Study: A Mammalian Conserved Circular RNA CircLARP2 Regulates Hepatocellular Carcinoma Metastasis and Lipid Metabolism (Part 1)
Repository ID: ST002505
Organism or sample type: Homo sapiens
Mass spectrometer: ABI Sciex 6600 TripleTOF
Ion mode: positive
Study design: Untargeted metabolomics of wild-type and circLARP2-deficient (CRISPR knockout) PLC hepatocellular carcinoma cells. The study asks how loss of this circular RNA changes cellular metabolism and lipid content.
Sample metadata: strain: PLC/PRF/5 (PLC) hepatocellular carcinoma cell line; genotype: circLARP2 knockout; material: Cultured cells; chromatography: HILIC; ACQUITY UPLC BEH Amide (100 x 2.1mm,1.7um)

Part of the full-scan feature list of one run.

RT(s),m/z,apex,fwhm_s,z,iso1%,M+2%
188,478.324,1.4e4,5,1,22,-
188,518.320,8.0e3,5,1,36,-
188,245.095,6.8e3,6,-,-,-
188,104.106,2.3e3,8,-,-,-
189,492.305,7.0e3,6,1,31,-
189,245.091,6.2e3,4,-,-,-
189,127.100,5.6e3,3,-,-,-
189,574.315,4.2e3,4,1,22,-
189,252.109,3.9e3,10,1,17,-
189,705.575,3.4e3,3,-,-,-
189,601.317,2.7e3,3,-,-,-
189,233.170,2.5e3,7,-,-,-
189,224.068,2.2e3,8,-,-,-
190,509.374,6.3e3,7,-,-,-
190,235.115,5.8e3,7,-,-,-
190,476.309,4.5e3,4,-,-,-
190,173.080,6.7e3,7,-,-,-
190,598.293,3.2e3,5,-,-,-
190,273.087,2.7e3,10,1,25,-
190,281.093,2.7e3,5,-,-,-
190,760.585,2.3e3,14,-,-,-
191,528.305,5.7e3,5,1,22,18
191,247.112,4.9e3,9,-,-,-
191,216.096,4.7e3,12,-,-,-
191,302.230,3.2e3,5,-,-,-
191,208.132,2.3e3,7,-,-,-
191,484.327,2.1e3,5,-,-,-
191,502.289,1.5e4,4,1,34,20
191,150.057,1.0e4,4,1,6,71
191,483.358,9.3e3,4,-,-,-
191,323.109,7.1e3,5,1,22,17
191,239.108,4.2e3,4,-,-,-
191,112.050,2.7e3,10,-,-,-
191,317.187,2.6e3,3,-,-,-
191,222.115,2.5e3,11,-,-,-
192,120.080,9.9e3,4,-,-,-
192,542.303,4.3e3,5,1,32,-
193,234.095,3.3e3,15,-,-,-
193,500.276,2.5e3,4,-,-,-
194,298.113,6.1e3,8,-,-,-
194,411.354,3.3e3,7,1,41,-
194,462.295,2.3e3,5,1,30,-
194,493.372,5.2e3,4,-,-,-
194,478.290,2.9e3,4,1,28,-
194,247.142,2.5e3,5,1,23,-
194,466.291,2.2e3,11,1,31,-
195,653.549,9.5e3,4,1,47,-
195,649.517,6.4e3,4,1,43,-
195,284.098,3.6e3,18,-,-,-
196,651.530,1.8e4,4,1,42,-
196,339.288,5.6e3,7,1,24,-
196,491.355,4.6e3,4,1,32,-
196,655.559,3.3e3,5,1,43,-
196,641.545,3.2e3,4,1,49,-
196,887.558,3.1e3,4,1,53,27
196,639.530,2.8e3,4,1,50,-
197,454.289,1.4e4,4,1,27,7
197,623.499,1.2e4,4,1,44,-
197,613.515,1.0e4,4,1,46,-
197,320.104,8.6e3,4,-,-,-
197,158.153,7.7e3,4,-,-,-
197,341.303,6.6e3,4,1,28,-
197,452.273,6.6e3,5,1,21,-
197,909.542,4.1e3,4,1,56,-
197,491.363,3.7e3,4,1,39,-
197,361.270,3.6e3,5,1,30,-
197,907.521,2.8e3,4,1,57,-
197,904.582,2.6e3,4,1,51,-
197,643.560,2.1e3,4,1,63,-
197,296.133,8.8e3,9,1,17,-
197,615.532,8.6e3,4,1,48,-
197,452.277,7.2e3,5,1,19,-
197,288.216,6.7e3,4,1,19,-
197,313.272,3.7e3,4,1,23,-
197,156.075,2.8e3,34,-,-,-
197,885.543,2.1e3,7,1,61,-
198,597.485,4.9e3,4,1,37,-
198,153.039,4.6e3,5,-,-,-
198,617.544,4.1e3,5,1,48,-
198,836.539,2.2e3,12,1,61,-
198,265.066,2.2e3,3,-,-,-
199,465.341,2.1e3,5,-,-,-
199,388.224,1.7e4,4,-,-,-
199,589.514,7.3e3,4,1,39,-
199,573.484,2.3e3,4,1,46,-
200,231.043,6.1e3,5,1,17,-
200,107.049,4.2e3,4,1,15,-
200,307.109,2.7e3,5,-,-,-
201,204.122,1.5e4,4,1,13,-
201,120.080,9.7e3,4,1,10,-
201,400.278,7.3e3,4,1,27,-
201,166.085,5.3e3,4,-,-,-
201,186.112,4.9e3,4,-,-,-
201,174.076,3.9e3,8,1,17,-
201,208.095,3.3e3,5,-,-,-
201,162.089,2.9e3,4,-,-,-
201,86.095,2.9e3,7,-,-,-
201,509.369,2.8e3,5,-,-,-
201,144.065,2.2e3,11,-,-,-
202,303.172,3.1e3,4,-,-,-
202,446.053,2.2e3,3,-,-,-
202,229.028,1.8e4,4,1,10,-
202,189.086,9.5e3,10,1,16,-
202,549.486,8.8e3,5,1,37,7
202,183.021,8.2e3,4,1,11,-
202,231.112,8.0e3,4,1,13,-
202,259.107,6.5e3,4,1,22,-
202,264.106,4.5e3,12,-,-,-
202,211.016,3.5e3,4,-,-,-
202,153.994,3.4e3,6,-,-,-
202,711.064,3.2e3,18,-,-,-
204,170.116,1.1e4,4,1,10,-
204,512.329,5.1e3,5,1,34,-
204,142.120,3.1e3,5,1,13,-
205,352.129,8.3e3,5,1,18,-
205,142.122,3.5e3,5,1,12,-
205,281.094,2.8e3,8,-,-,-
205,160.042,2.4e3,4,-,-,-
205,335.105,2.3e3,5,-,-,-
205,274.201,2.2e3,5,-,-,-
207,194.080,5.8e3,4,-,-,-
207,91.055,2.9e3,3,-,-,-
207,501.053,2.8e3,8,-,-,-
208,711.069,6.0e3,13,-,-,-
208,203.048,2.9e3,4,-,-,-
208,360.193,2.7e3,4,1,21,-
208,243.042,2.7e3,5,-,-,-
208,130.064,1.5e4,4,1,11,-
208,146.059,4.6e3,5,-,-,-
208,187.085,4.4e3,4,-,-,-
208,132.080,3.8e3,3,-,-,-
208,170.059,3.7e3,3,1,14,-
208,118.063,3.1e3,3,-,-,-
208,307.044,2.8e3,4,-,-,-
208,144.079,2.5e3,3,-,-,-
209,119.034,4.0e3,4,-,-,-
209,297.087,2.7e3,4,-,-,-
210,190.124,2.5e3,4,-,-,-
211,243.182,1.2e4,3,-,-,-
211,60.080,1.1e4,3,-,-,-
211,226.091,8.0e3,5,1,19,-
211,709.071,4.1e3,17,-,-,-
211,446.051,4.0e3,18,-,-,-
211,233.171,2.3e3,10,-,-,-
211,103.789,1.3e4,4,1,9,-
211,605.061,9.6e3,18,-,-,-
211,715.061,8.4e3,17,-,-,-
211,660.061,5.9e3,7,-,-,-
211,245.183,5.3e3,6,-,-,-
211,658.062,5.1e3,17,-,-,-
211,603.062,4.1e3,12,-,-,-
211,717.054,3.9e3,11,-,-,-
211,664.054,2.6e3,17,-,-,-
211,148.112,1.7e4,4,1,7,-
211,380.171,5.3e3,5,-,-,-
211,147.115,5.2e3,5,-,-,-
211,379.172,2.4e3,4,-,-,-
212,222.079,1.1e4,3,-,-,-
212,174.075,6.9e3,5,1,8,70
212,340.042,3.2e3,3,-,-,-
212,608.056,3.2e3,19,-,-,-
212,579.561,3.1e3,4,-,-,-
212,287.046,2.7e3,5,-,-,-
212,225.095,2.4e3,6,-,-,-
212,204.069,2.2e3,4,-,-,-
213,327.139,6.2e3,4,-,-,-
213,153.038,3.5e3,5,-,-,-
213,285.085,2.6e3,8,-,-,-
213,110.033,2.4e3,7,-,-,-
214,269.087,1.2e4,11,-,-,-
214,263.104,1.1e4,4,-,-,-
214,414.296,6.8e3,4,1,28,-
214,119.036,3.9e3,4,-,-,-
214,264.108,3.9e3,18,-,-,-
214,447.050,2.2e3,11,-,-,-
215,128.107,2.9e3,4,-,-,-
215,291.068,2.9e3,5,-,-,-
215,346.123,2.2e3,5,-,-,-
216,307.043,4.2e3,6,1,17,-
217,260.185,1.6e4,5,1,15,-
217,247.075,8.1e3,4,1,12,-
217,229.063,2.8e3,4,-,-,-
217,444.053,2.3e3,23,-,-,-
217,201.159,3.9e3,2,-,-,-
217,459.133,2.6e3,4,1,32,-
217,445.053,2.5e3,23,-,-,-
217,315.088,2.4e3,4,-,-,-
217,361.089,2.3e3,4,-,-,-
217,330.235,2.2e3,4,-,-,-
218,144.101,6.0e3,4,-,-,-
218,190.107,3.4e3,4,-,-,-
218,338.049,2.6e3,20,-,-,-
218,176.036,2.5e3,4,-,-,-
219,251.101,7.1e3,4,1,18,-
219,202.052,3.6e3,11,-,-,-
220,177.042,4.1e3,25,-,-,-
220,179.040,3.5e3,25,-,-,-
220,174.057,3.1e3,4,-,-,-
220,418.550,2.2e3,20,-,-,-
220,287.068,2.1e3,5,-,-,-
220,144.065,1.2e4,4,-,-,-
220,607.058,1.0e4,18,-,-,-
220,713.063,8.3e3,19,-,-,-
220,711.066,6.6e3,11,1,20,-
220,120.100,6.5e3,4,-,-,-
220,609.053,5.4e3,18,-,-,-
220,603.063,4.7e3,10,1,43,-
220,499.054,4.5e3,19,1,16,66
220,192.067,4.4e3,4,-,-,-
220,552.057,4.4e3,18,1,34,79
220,146.061,4.1e3,4,-,-,-
220,662.057,3.8e3,18,-,-,-
220,717.058,3.6e3,11,-,-,-
220,606.059,3.6e3,22,-,-,-
220,497.057,3.2e3,23,-,-,-
220,174.054,3.0e3,5,-,-,-
220,656.066,3.0e3,9,-,-,-
220,550.060,2.7e3,17,1,42,-
220,611.051,2.4e3,18,-,-,-
220,258.114,2.2e3,4,-,-,-
221,566.262,1.4e4,4,1,30,9
221,120.102,6.6e3,9,-,-,-
221,231.168,5.2e3,4,-,-,-
221,421.242,4.7e3,4,1,24,-
221,150.058,4.7e3,7,-,-,-
221,295.165,4.4e3,4,1,21,-
221,133.031,2.6e3,4,-,-,-
221,102.091,2.3e3,4,-,-,-
222,249.089,8.4e3,5,1,14,-
222,277.116,8.0e3,3,-,-,-
222,272.068,6.3e3,4,-,-,-
222,126.020,4.5e3,4,-,-,-
222,207.061,3.6e3,4,-,-,-
222,107.051,2.3e3,6,-,-,-
223,123.042,1.4e4,4,-,-,-
223,147.043,1.1e4,3,-,-,-
223,267.132,1.0e4,4,-,-,-
223,281.149,5.5e3,3,1,19,-
223,160.041,5.4e3,9,-,-,-
223,118.063,5.4e3,3,-,-,-
223,196.061,5.4e3,4,-,-,-
223,280.096,5.0e3,4,-,-,-
223,316.125,4.0e3,3,-,-,-
223,313.121,3.7e3,5,-,-,-
223,107.048,3.6e3,5,-,-,-
223,162.020,3.4e3,4,-,-,-
223,102.054,3.3e3,4,-,-,-
223,218.088,3.1e3,9,-,-,-
223,95.048,2.8e3,3,-,-,-
223,245.057,2.6e3,7,-,-,-
223,249.123,2.6e3,4,-,-,-
223,85.010,2.2e3,4,-,-,-
223,120.080,2.2e3,4,-,-,-
223,203.048,1.9e4,7,1,10,-
223,197.128,9.1e3,4,1,9,-
223,198.061,5.8e3,4,-,-,-
223,132.101,5.4e3,4,-,-,-
223,184.072,4.5e3,6,-,-,-
223,229.063,3.4e3,4,-,-,-
223,231.079,3.3e3,11,-,-,-
223,130.049,3.3e3,4,-,-,-
223,692.445,3.2e3,6,1,40,-
223,74.096,2.6e3,6,-,-,-
223,401.163,2.4e3,6,1,30,-
223,114.037,2.1e3,6,-,-,-
224,152.056,9.9e3,5,-,-,-
224,175.071,4.3e3,3,-,-,-
224,156.076,4.0e3,11,-,-,-
225,265.104,1.6e4,7,-,-,-
225,220.107,7.2e3,25,1,16,11
225,261.125,4.2e3,4,-,-,-
225,246.072,3.2e3,7,-,-,-
226,169.060,1.9e4,4,1,9,-
226,111.055,1.3e4,24,-,-,-
226,268.103,1.3e4,9,-,-,-
226,666.432,7.7e3,5,1,45,11
226,125.070,5.0e3,5,-,-,-
226,266.088,3.3e3,8,-,-,-
226,124.086,3.3e3,25,-,-,-
226,247.094,2.3e3,6,1,23,-
226,283.115,7.6e3,5,-,-,-
226,301.150,4.5e3,22,1,17,-
226,98.975,4.0e3,6,-,-,-
226,318.145,3.0e3,9,1,25,-
226,339.346,2.5e3,14,-,-,-
226,148.039,2.1e3,10,-,-,-
228,136.060,9.3e3,6,-,-,-
228,304.099,6.3e3,4,-,-,-
228,318.149,2.9e3,8,1,26,-
228,235.073,2.1e3,7,-,-,-
228,338.340,1.0e4,24,1,26,-
228,282.117,9.9e3,5,-,-,-
228,291.068,3.7e3,11,1,18,-
228,320.071,2.9e3,6,1,17,-
229,232.092,1.4e4,4,1,12,-
229,272.183,6.3e3,5,-,-,-
229,110.070,3.6e3,13,-,-,-
229,261.143,2.6e3,4,-,-,-
229,170.091,2.2e3,22,-,-,-
230,302.196,1.2e4,4,1,17,-
230,753.443,5.5e3,5,1,44,17
230,377.228,2.2e3,5,-,-,-
230,134.026,1.5e4,10,1,8,8
230,158.117,1.2e4,6,1,10,-
230,298.095,4.1e3,22,1,34,-
230,163.050,2.6e3,13,-,-,-
230,342.237,2.4e3,15,1,28,-
232,257.073,1.5e4,5,1,12,-
232,189.134,9.7e3,8,-,-,-
232,447.036,5.3e3,4,-,-,-
232,146.026,4.4e3,9,-,-,-
232,250.983,4.2e3,5,-,-,-
232,463.007,3.6e3,4,-,-,-
232,441.014,3.3e3,4,1,17,-
232,162.021,2.9e3,5,-,-,-
233,76.039,6.1e3,4,-,-,-
233,175.119,5.9e3,14,1,10,-
233,307.043,5.8e3,11,-,-,-
233,248.176,5.8e3,7,-,-,-
233,412.208,4.4e3,8,1,27,-
233,229.002,4.2e3,4,-,-,-
233,162.076,3.2e3,4,-,-,-
233,72.080,2.5e3,33,-,-,-
233,116.070,2.4e3,6,-,-,-
233,843.452,2.2e3,4,1,45,-
233,425.049,2.1e3,5,-,-,-
233,273.048,1.1e4,5,1,12,10
233,235.012,6.8e3,6,-,-,-
233,289.082,4.6e3,4,1,17,-
233,266.074,4.6e3,4,-,-,-
233,570.278,3.3e3,6,1,34,-
233,419.035,3.2e3,4,-,-,-
233,304.209,2.7e3,4,-,-,-
234,232.169,1.2e4,32,1,21,-
234,282.049,4.9e3,6,1,13,-
234,84.080,2.5e3,7,-,-,-
234,245.410,2.5e3,8,-,-,-
234,836.479,2.4e3,9,1,72,-
234,243.076,2.2e3,5,-,-,-
235,187.096,6.8e3,6,1,13,-
235,361.270,2.3e3,4,-,-,-
235,810.465,9.0e3,8,1,39,18
235,341.305,6.7e3,3,-,-,-
235,405.738,6.6e3,8,2,54,-
235,112.050,6.6e3,6,-,-,-
235,129.101,5.3e3,6,-,-,-
235,244.092,3.0e3,3,-,-,-
235,418.744,2.4e3,9,2,45,-
235,548.294,2.3e3,5,1,30,-
235,328.221,2.1e3,22,-,-,-
236,266.137,1.7e4,4,1,19,-
236,524.296,1.2e4,5,1,28,-
236,526.312,8.2e3,6,1,27,-
236,233.059,6.2e3,5,-,-,-
236,339.288,5.7e3,4,-,-,-
236,406.236,3.1e3,3,2,35,-
236,546.277,2.4e3,6,-,-,-
236,188.175,2.2e3,22,-,-,-
237,94.065,4.6e3,11,-,-,-
237,525.294,3.4e3,8,-,-,-
238,279.092,2.6e3,8,-,-,-
239,278.085,1.7e4,4,-,-,-
239,294.059,1.2e4,5,1,11,9
239,533.179,3.1e3,4,1,28,-
239,363.287,3.0e3,4,-,-,-
239,498.277,3.0e3,7,-,-,-
239,217.064,1.5e4,4,-,-,-
239,257.057,3.3e3,4,-,-,-
239,1046.653,3.2e3,6,1,64,25
239,98.975,2.9e3,18,-,-,-
239,607.317,2.1e3,4,-,-,-
240,176.037,1.9e4,7,-,-,-
240,496.263,2.6e3,5,1,32,-
241,293.115,1.4e4,6,1,16,-
241,220.081,8.2e3,10,-,-,-
241,160.042,7.5e3,6,1,9,-
241,239.098,6.0e3,12,-,-,-
241,114.036,3.8e3,6,-,-,-
241,178.053,3.4e3,6,-,-,-
241,164.073,2.5e3,6,-,-,-
241,184.073,2.4e3,14,-,-,-
241,205.052,2.2e3,4,-,-,-
242,601.333,1.1e4,4,1,37,-
242,623.316,1.1e4,4,1,30,-
242,130.049,8.8e3,6,1,8,16
242,180.068,8.4e3,5,-,-,-
242,204.069,6.6e3,4,-,-,-
242,163.041,6.1e3,4,1,15,-
242,603.285,4.5e3,5,-,-,-
242,261.144,3.8e3,5,1,16,-
242,565.310,3.5e3,4,1,45,-
242,117.036,3.5e3,5,-,-,-
242,639.284,3.1e3,3,1,30,-
242,267.137,3.0e3,5,-,-,-
242,643.282,2.9e3,5,1,42,-
242,335.074,2.7e3,5,-,-,-
242,174.112,2.7e3,9,-,-,-
242,255.041,1.3e4,8,1,8,-
242,621.300,7.6e3,4,1,32,-
242,125.071,5.2e3,5,-,-,-
